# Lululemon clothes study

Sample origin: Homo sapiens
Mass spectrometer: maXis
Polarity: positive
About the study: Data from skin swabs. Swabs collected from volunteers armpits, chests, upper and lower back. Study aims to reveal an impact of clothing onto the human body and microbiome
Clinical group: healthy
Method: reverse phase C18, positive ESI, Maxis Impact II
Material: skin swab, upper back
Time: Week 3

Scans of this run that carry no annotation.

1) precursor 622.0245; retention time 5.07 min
strong (>30%): 201.0061 289.9506 297.2220 477.2119 505.2948 517.7755 540.1902 619.2903 619.3543 622.0280

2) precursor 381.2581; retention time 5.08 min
strong (>30%): 379.2462 381.2604
medium (5-30%): 117.0678 151.1119 189.1311 199.1135 254.1411 316.1505 320.2713 368.6949

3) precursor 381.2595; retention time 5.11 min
strong (>30%): 379.2449 381.2617
medium (5-30%): 123.0860 123.1192 143.1035 158.9771 221.1261 273.0893 289.1381 301.1566

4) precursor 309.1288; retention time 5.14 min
strong (>30%): 309.1333
medium (5-30%): 117.0743 209.1539 219.8721 247.0702 291.1960 292.1977 293.2498 295.0874 307.0984

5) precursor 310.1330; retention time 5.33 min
strong (>30%): 145.0632 150.1024 193.1229 210.0964 222.1514 223.0992 273.0590 276.1842 291.1931 310.1335

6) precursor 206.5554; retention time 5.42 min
strong (>30%): 105.0348 129.9688 195.0484 197.0126
medium (5-30%): 106.0288 156.9020 198.0105 200.9638

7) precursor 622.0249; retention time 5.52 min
strong (>30%): 619.3483 622.0269
medium (5-30%): 153.0150 276.0785 305.1017 311.1176 329.0551 337.2444 569.4351 620.3855

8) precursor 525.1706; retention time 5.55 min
strong (>30%): 525.1750
medium (5-30%): 167.1031 354.1273 381.0950 413.2640 428.3253 455.5002 489.5242 523.3170 523.3557

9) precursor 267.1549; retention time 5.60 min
strong (>30%): 267.1533
medium (5-30%): 129.0598 139.1099 163.1389 203.1745 219.1663 249.1806 250.1404 251.2002 265.1985

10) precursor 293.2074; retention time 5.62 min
strong (>30%): 293.2061
medium (5-30%): 101.0604 149.1331 177.1294 187.1480 223.1322 234.0856 264.1460 270.9834 275.1970

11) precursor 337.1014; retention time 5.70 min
strong (>30%): 337.1014
medium (5-30%): 89.0386 97.0901 131.1086 133.0861 199.1468 267.1577 275.1921 297.2046 321.2444

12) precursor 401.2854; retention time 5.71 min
strong (>30%): 401.2853
medium (5-30%): 175.0968 181.0118 277.1347 283.1946 305.0769 335.2172 337.2308 355.2031 357.2177

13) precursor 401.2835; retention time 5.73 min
strong (>30%): 401.2888
medium (5-30%): 139.0983 165.1318 203.0328 214.0376 234.0824 299.1478 320.1819 380.2826 399.2116

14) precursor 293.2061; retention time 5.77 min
strong (>30%): 293.2083
medium (5-30%): 87.0562 91.0570 95.0836 141.0974 141.1660 177.1004 179.1016 224.2254 275.2110

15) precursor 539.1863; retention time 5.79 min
strong (>30%): 539.1853
medium (5-30%): 139.1055 189.0960 193.1231 223.0875 270.2070 309.1313 395.4883 519.3078 522.4084

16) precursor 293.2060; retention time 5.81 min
strong (>30%): 269.0815 293.2063
medium (5-30%): 109.0644 125.0954 151.0993 152.0285 165.1238 265.1368 269.1436 270.1049

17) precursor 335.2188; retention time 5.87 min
strong (>30%): 175.1100 176.1472 195.1205 227.0548 245.1888 277.1779 281.2075 282.1299 290.2422 291.1997

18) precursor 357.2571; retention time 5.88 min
strong (>30%): 163.0732 357.2571
medium (5-30%): 95.0855 96.0921 171.0495 174.9391 182.1177 227.1453 312.2217 325.2013

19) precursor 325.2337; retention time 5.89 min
strong (>30%): 117.0504 183.1350 325.2306
medium (5-30%): 83.0872 95.0855 121.1011 163.0732 167.0285 187.0582 309.2063

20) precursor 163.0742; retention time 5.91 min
strong (>30%): 105.0372 163.0765

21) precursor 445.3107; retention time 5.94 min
strong (>30%): 445.3143
medium (5-30%): 190.0225 316.9339 325.1298 327.1006 354.0828 409.2582 428.1486 430.3767 443.3212

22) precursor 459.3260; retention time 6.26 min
strong (>30%): 459.3279
medium (5-30%): 121.0617 122.1091 233.0608 257.1919 296.1147 351.0650 419.1726 440.1568 441.2145

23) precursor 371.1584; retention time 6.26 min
strong (>30%): 371.1600
medium (5-30%): 245.1614 265.0793 267.1519 268.2663 317.0969 337.2009 337.2411 349.2130 363.6839

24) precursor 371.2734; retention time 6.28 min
strong (>30%): 371.2753
medium (5-30%): 110.1111 135.1018 139.1077 141.1327 286.0103 291.1966 337.2337 343.6672 369.3105

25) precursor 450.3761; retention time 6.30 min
strong (>30%): 145.1234
medium (5-30%): 101.0584 146.0412 217.1490 262.1754 276.9562 289.2395 293.2053 391.3212 450.3808

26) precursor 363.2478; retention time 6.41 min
strong (>30%): 363.2488
medium (5-30%): 90.9828 99.0822 133.0840 154.0983 172.1110 233.1662 331.2514 345.2047 361.2302

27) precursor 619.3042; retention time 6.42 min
strong (>30%): 619.3088
medium (5-30%): 283.1513 289.2086 289.9609 337.1129 371.9827 390.2894 459.0428 539.9990 617.4256

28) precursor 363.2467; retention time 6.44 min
strong (>30%): 173.1498 177.1161 189.1530 195.1264 222.1159 243.2285 249.1465 263.1404 335.1266 343.2651

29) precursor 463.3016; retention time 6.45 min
strong (>30%): 463.3040
medium (5-30%): 118.0999 185.0208 210.0302 307.1540 335.1010 363.2468 371.2612 385.2982 444.1511

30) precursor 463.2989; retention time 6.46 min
strong (>30%): 463.3025
medium (5-30%): 117.9767 136.1642 151.0092 161.1285 283.1651 310.9388 316.1860 345.1978 401.8107

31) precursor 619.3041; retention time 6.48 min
strong (>30%): 111.0389 149.0991 191.0009 277.1851 293.1407 331.9517 451.2854 454.2092 500.3746 617.4230

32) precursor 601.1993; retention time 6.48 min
strong (>30%): 601.2078
medium (5-30%): 133.0828 135.8948 137.1349 235.1717 301.1390 382.1028 517.3597 530.8361 592.6395

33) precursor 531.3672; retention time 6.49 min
strong (>30%): 121.0639 166.0876 177.1136 205.0928 257.2429 345.2052 348.2831 413.2614 529.3483 529.3848

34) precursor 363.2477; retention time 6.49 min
strong (>30%): 363.2502
medium (5-30%): 112.0380 123.1168 197.0955 233.0692 249.1499 271.1869 327.2661 327.3021 349.2762

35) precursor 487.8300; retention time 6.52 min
strong (>30%): 119.0867 137.0928 167.0001 191.1521 295.2171 364.1850 433.3185 476.7600 479.3246 485.3437

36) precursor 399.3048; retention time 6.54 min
strong (>30%): 399.3104
medium (5-30%): 133.0853 171.1355 185.1348 187.1481 189.0436 209.9928 233.0661 305.1646 377.7321

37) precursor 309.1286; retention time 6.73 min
strong (>30%): 309.1317
medium (5-30%): 151.0973 177.0182 184.2146 209.1913 250.1851 258.8647 266.1827 272.8817 293.2122

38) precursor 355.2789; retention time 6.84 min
strong (>30%): 355.2770
medium (5-30%): 142.9343 183.1163 224.1748 311.1882 322.3813 331.2951 339.2922 353.1128 353.2662

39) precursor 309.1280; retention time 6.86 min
strong (>30%): 309.1316
medium (5-30%): 159.1176 183.1324 205.9778 261.2285 291.1529 306.0419 307.1508 307.2241 307.2590

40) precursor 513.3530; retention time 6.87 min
strong (>30%): 513.3535
medium (5-30%): 101.0585 101.0965 175.1341 233.1696 255.0564 290.1803 397.2753 417.2168 489.1898

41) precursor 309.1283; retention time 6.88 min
strong (>30%): 309.1298
medium (5-30%): 180.9962 198.0977 223.1175 233.0844 251.1279 259.8719 261.1866 274.8196 307.2206

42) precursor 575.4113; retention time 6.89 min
strong (>30%): 575.4100
medium (5-30%): 124.0888 133.0405 176.1291 185.2161 300.0342 321.2523 363.2738 553.3179 554.8040

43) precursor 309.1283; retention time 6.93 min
strong (>30%): 309.1305
medium (5-30%): 95.0486 236.8819 269.2259 290.2359 290.9319 307.2239

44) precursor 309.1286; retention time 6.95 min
strong (>30%): 309.1306
medium (5-30%): 96.0901 173.1525 220.8653 236.8696 237.0872 261.2379 271.2392 277.2166 307.2204

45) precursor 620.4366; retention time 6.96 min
strong (>30%): 620.4457
medium (5-30%): 221.1376 239.1246 266.0429 279.1812 311.2371 356.2855 447.2835 457.2614 602.8931

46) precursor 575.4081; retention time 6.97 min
strong (>30%): 575.4128
weak (<5%): 123.0415 131.0631 133.0816 143.0697 177.1133 307.1503 315.1736 397.3464 459.1708

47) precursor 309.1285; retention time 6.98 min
strong (>30%): 309.1285
medium (5-30%): 121.0987 161.0525 162.9103 197.1035 240.1355 244.0428 258.8420 291.1931 307.1817

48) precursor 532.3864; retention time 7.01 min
strong (>30%): 118.0933 181.1190 197.0391 208.1150 217.1486 219.1664 233.1740 397.2640 465.7958 532.3849

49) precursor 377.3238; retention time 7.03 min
strong (>30%): 133.1092 151.1008 185.8695 377.3214
medium (5-30%): 85.1013 89.0607 107.0627 133.0892 195.1221 361.3323

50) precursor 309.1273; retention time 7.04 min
strong (>30%): 309.1309
medium (5-30%): 95.0874 111.1186 119.0780 121.1010 135.0764 183.2104 188.1437 275.2487 307.2662

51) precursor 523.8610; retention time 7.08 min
strong (>30%): 89.0599 133.0882 166.0983 177.1108 276.1550 283.1729 284.1346 417.2458 483.1960 515.3449

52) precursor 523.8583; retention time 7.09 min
strong (>30%): 90.0660 133.0873 144.0771 177.1126 199.1223 221.1351 296.1972 348.1646 377.2170 515.3455

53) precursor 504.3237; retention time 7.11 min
strong (>30%): 504.3250
medium (5-30%): 89.0611 133.0846 177.1135 188.1030 210.1172 377.2180 493.3466 501.3858 502.3841

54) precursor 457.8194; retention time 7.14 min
strong (>30%): 89.0589 133.0874 210.1229 232.1271 333.1867 351.1976 437.2424 439.3551 446.8377 449.8208

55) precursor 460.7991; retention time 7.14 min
strong (>30%): 133.0861 460.8025
medium (5-30%): 86.1094 87.0414 175.0937 241.2514 308.1709 329.3129 450.3386 458.3747

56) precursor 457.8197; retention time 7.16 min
strong (>30%): 89.0585 99.1159 133.0878 177.1149 210.1169 221.1418 232.1276 449.3414 450.3129 457.8196

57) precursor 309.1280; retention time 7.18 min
strong (>30%): 309.1298
medium (5-30%): 95.0486 218.8663 227.1723 258.8680 305.9548 307.1542
weak (<5%): 198.0836

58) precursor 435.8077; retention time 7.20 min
strong (>30%): 93.0708 97.0627 133.0858 181.0789 204.1694 239.1507 276.1597 329.1909 401.2992 428.2918

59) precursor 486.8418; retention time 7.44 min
strong (>30%): 89.0599 111.1185 117.0848 133.0865 168.1110 177.1148 373.2108 478.3268 478.8358 481.2630

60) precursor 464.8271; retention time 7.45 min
strong (>30%): 89.0595 97.1013 107.0709 133.0822 139.0724 144.0764 210.1177 232.0999 421.2405 456.8323

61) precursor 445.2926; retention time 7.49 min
strong (>30%): 434.8071 445.2951
medium (5-30%): 89.0584 133.0884 210.0096 332.1286 353.2090 377.2081 394.1954 437.2689

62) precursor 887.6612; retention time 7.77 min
strong (>30%): 115.1117 173.1541 231.1934
medium (5-30%): 117.0916 174.1603 175.1327 177.1473 191.1621 233.1741 249.2069

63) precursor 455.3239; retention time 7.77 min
strong (>30%): 115.1126 117.0915 173.1549 175.1303 291.2227
medium (5-30%): 81.0292 118.0893 349.2614 371.2400 425.3469

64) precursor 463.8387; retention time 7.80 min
strong (>30%): 81.0307 117.0896 121.9507 173.1550 185.1363 233.1786 243.1853 289.2376 383.3056 449.3939

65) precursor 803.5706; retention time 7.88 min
strong (>30%): 115.1122 117.0918 173.1532
medium (5-30%): 101.0961 175.1339 231.1967 233.1750 291.2155 330.2339 407.3033

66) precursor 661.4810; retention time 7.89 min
strong (>30%): 661.4850
medium (5-30%): 101.0984 116.0786 117.0928 331.2152 334.2266 365.1089 427.1924 467.3105 657.0020

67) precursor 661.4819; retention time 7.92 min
strong (>30%): 661.4835
medium (5-30%): 117.0891 131.0676 159.1424 216.1724 351.2172 468.3266 495.1929 505.3260 551.5754

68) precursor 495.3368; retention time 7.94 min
strong (>30%): 173.1545 495.3412
medium (5-30%): 115.1119 117.0863 214.1545 231.1925 311.2078 341.2277 405.6998 484.3297

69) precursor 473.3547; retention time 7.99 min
strong (>30%): 115.1115 117.0912 173.1520 175.1323
medium (5-30%): 101.0967 118.0908 135.0998 261.1355 425.3186 471.3626

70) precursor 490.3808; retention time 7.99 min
strong (>30%): 115.1109 173.1539 231.1982
medium (5-30%): 115.0791 117.0902 174.1551 193.1484 232.1957 243.1732 387.2377

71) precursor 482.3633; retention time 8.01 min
strong (>30%): 115.1121 117.0911 173.1528 175.1324
medium (5-30%): 81.0322 99.0804 176.1344 233.1724 289.2449 291.2180

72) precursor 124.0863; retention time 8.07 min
strong (>30%): 124.0870
medium (5-30%): 123.0372 123.0924 123.9844 124.0399

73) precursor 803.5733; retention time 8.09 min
strong (>30%): 115.1127 117.0886 173.1530
medium (5-30%): 101.0971 118.0951 157.1243 175.1302 231.1927 233.1755 359.2647

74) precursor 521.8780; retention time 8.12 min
strong (>30%): 81.0317 115.1099 117.0895 173.1540 231.1950 331.2105 513.3719
medium (5-30%): 159.1348 429.2880 505.3562

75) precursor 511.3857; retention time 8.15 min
strong (>30%): 115.1119 117.0916 173.1528 175.1314
medium (5-30%): 81.0332 115.0755 116.1183 231.1939 233.1749 349.2579

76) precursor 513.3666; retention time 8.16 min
strong (>30%): 115.1116 117.0905 173.1532 175.1322 233.1737
medium (5-30%): 81.0314 174.1588 231.1949 291.2152 349.2530

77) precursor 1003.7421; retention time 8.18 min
strong (>30%): 115.1118 173.1529 231.1952
medium (5-30%): 117.0891 174.1585 232.1970 249.2027 289.2365 307.2497 365.2910

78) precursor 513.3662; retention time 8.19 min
strong (>30%): 81.0301 115.1121 117.0920 173.1532 174.1577 175.1337 231.1957 233.1722
medium (5-30%): 232.1969 429.2762

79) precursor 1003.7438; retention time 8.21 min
strong (>30%): 101.0974 115.1120 117.0895 173.1523 191.1622 231.1965 289.2408 1003.7449
medium (5-30%): 249.1959 347.2837

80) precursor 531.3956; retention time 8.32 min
strong (>30%): 115.1124 117.0912 173.1526 175.1331 233.1735
medium (5-30%): 116.1164 159.1199 291.2164 349.2460 407.3018

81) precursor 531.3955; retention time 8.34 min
strong (>30%): 115.1111 117.0911 175.1325 233.1723
medium (5-30%): 115.0781 118.0934 173.1530 174.1521 176.1354 407.3052

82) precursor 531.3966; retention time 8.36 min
strong (>30%): 115.0775 115.1127 117.0910 173.1542 175.1347 233.1733
medium (5-30%): 116.1130 157.1237 173.1130 291.2125

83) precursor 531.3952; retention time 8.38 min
strong (>30%): 117.0925 173.1528 175.1317 233.1735 291.2134
medium (5-30%): 85.0997 115.1130 175.1081 203.1411 234.1847

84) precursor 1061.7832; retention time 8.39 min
strong (>30%): 115.1118 173.1542 175.1362 231.1961 365.2885 407.3052 423.3308
medium (5-30%): 233.1850 289.2320 912.3460

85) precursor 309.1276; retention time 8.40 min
strong (>30%): 309.1314
medium (5-30%): 123.0971 143.0440 202.1122 233.2247 293.8303

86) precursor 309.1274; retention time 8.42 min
strong (>30%): 309.1297
medium (5-30%): 140.9579 171.0105 223.1234 266.1081 269.3045 273.8795 307.1368

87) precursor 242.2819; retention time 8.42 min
strong (>30%): 242.2829
medium (5-30%): 240.8864 241.1009 241.2142

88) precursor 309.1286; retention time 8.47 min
strong (>30%): 309.1284
medium (5-30%): 151.1484 167.0462 177.1132 202.8567 278.8680 306.2050 307.1850

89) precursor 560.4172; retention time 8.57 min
strong (>30%): 115.1116 117.0906 173.1544 175.1331 233.1768
medium (5-30%): 115.0775 234.1807 251.1857 291.2163 349.2577

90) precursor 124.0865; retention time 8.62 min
strong (>30%): 124.0861
medium (5-30%): 107.0587

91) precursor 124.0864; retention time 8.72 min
strong (>30%): 124.0857
weak (<5%): 88.0551

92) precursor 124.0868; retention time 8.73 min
strong (>30%): 124.0872
medium (5-30%): 123.0932
weak (<5%): 124.0333 124.4573

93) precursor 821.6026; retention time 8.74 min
strong (>30%): 115.1115 117.0917 118.0957 173.1538 175.1331 233.1751 291.2136
medium (5-30%): 173.1253 292.2187 407.2901

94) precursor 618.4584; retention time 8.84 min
strong (>30%): 115.0778 115.1114 117.0909 173.1540 175.1327 233.1747
medium (5-30%): 101.0956 116.1121 175.1612 407.3013

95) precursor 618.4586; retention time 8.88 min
strong (>30%): 115.1122 117.0908 173.1522 175.1328 233.1730 291.2145
medium (5-30%): 115.0735 174.1416 174.1594 231.1952

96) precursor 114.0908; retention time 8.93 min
strong (>30%): 114.0682 114.0922

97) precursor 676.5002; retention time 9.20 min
strong (>30%): 115.1106 117.0912 173.1528 175.1328
medium (5-30%): 101.0976 115.0760 116.1133 174.1565 233.1759 291.2152

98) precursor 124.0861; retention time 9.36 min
strong (>30%): 124.0868
medium (5-30%): 114.3026

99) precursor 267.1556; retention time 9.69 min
strong (>30%): 267.1572
medium (5-30%): 158.9620

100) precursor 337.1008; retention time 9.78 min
strong (>30%): 335.1849 337.1031
medium (5-30%): 98.8801 302.1764 319.2812 335.2141
weak (<5%): 235.7369
